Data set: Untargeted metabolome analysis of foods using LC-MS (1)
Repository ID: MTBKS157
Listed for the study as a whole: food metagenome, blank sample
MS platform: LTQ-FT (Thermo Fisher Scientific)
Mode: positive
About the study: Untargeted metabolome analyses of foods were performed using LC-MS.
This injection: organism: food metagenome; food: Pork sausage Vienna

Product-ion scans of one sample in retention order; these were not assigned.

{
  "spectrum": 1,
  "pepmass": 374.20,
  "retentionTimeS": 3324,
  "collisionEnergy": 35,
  "msms": [[113.9606, 42], [193.1781, 133], [219.1727, 61], [225.1084, 69], [255.9850, 82], [288.9425, 46], [325.1484, 70], [339.0426, 190], [342.8541, 44], [355.9829, 213], [357.0699, 1000]]
}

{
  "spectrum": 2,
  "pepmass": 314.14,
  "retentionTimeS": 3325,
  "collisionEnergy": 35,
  "msms": [[144.9706, 55], [176.9933, 1000], [296.0833, 56], [297.0515, 43]]
}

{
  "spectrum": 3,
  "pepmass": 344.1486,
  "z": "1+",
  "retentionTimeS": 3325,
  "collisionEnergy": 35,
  "msms": [[175.0723, 47], [207.0329, 1000], [208.0947, 626], [327.2557, 149]]
}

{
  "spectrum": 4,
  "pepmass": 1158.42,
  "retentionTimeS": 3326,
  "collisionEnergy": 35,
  "msms": [[341.8867, 156], [543.1943, 320], [633.5598, 211], [946.9183, 228], [1041.2273, 82], [1117.5393, 228], [1140.1332, 1000]]
}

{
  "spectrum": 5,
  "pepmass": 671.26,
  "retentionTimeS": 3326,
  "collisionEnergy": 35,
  "msms": [[315.1910, 178], [332.3430, 99], [340.1167, 246], [358.3400, 315], [384.1530, 311], [478.4382, 167], [495.2620, 1000], [521.2397, 300], [534.2967, 268], [580.3528, 86], [610.4983, 237], [635.5156, 182], [639.2540, 93], [653.1991, 416]]
}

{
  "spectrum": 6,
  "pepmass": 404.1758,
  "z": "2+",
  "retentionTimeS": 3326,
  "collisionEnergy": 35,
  "msms": [[251.2181, 40], [335.9356, 47], [385.2702, 94], [386.3180, 53], [387.2292, 69], [388.2299, 84], [395.3909, 1000], [396.2915, 69], [420.3638, 56], [598.3679, 73]]
}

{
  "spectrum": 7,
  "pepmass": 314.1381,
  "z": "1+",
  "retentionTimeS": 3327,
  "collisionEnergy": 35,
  "msms": [[144.9928, 54], [176.9962, 1000]]
}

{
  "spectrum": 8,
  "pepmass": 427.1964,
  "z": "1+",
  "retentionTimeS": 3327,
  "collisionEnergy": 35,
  "msms": [[185.1415, 711], [201.2402, 200], [202.9318, 168], [279.2283, 140], [286.8930, 373], [296.9871, 187], [311.3038, 221], [313.6765, 780], [326.9902, 442], [351.3215, 182], [381.3597, 763], [399.4842, 178], [408.4348, 149], [409.3244, 1000]]
}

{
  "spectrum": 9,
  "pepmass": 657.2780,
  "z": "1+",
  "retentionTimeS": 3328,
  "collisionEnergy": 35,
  "msms": [[314.0634, 182], [329.0267, 93], [344.2296, 396], [382.1439, 241], [416.3262, 163], [438.2450, 74], [469.5043, 77], [474.2129, 93], [557.7165, 72], [592.8397, 196], [598.1616, 73], [614.4932, 147], [627.4911, 87], [639.3658, 1000]]
}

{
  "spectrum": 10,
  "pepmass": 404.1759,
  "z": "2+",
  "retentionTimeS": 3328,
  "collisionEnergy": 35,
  "msms": [[326.8676, 40], [335.7222, 47], [385.2955, 77], [386.2852, 47], [387.2429, 59], [388.1580, 94], [395.4221, 1000], [396.3910, 43], [420.3675, 107], [583.3194, 41], [598.3259, 100], [670.3710, 70]]
}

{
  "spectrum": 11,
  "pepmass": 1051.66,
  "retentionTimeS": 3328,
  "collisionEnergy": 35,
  "msms": [[554.1987, 396], [596.1935, 592], [988.7764, 608], [1033.5991, 1000]]
}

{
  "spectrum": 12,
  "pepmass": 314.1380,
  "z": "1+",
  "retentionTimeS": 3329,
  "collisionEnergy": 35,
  "msms": [[145.0089, 61], [177.0445, 1000]]
}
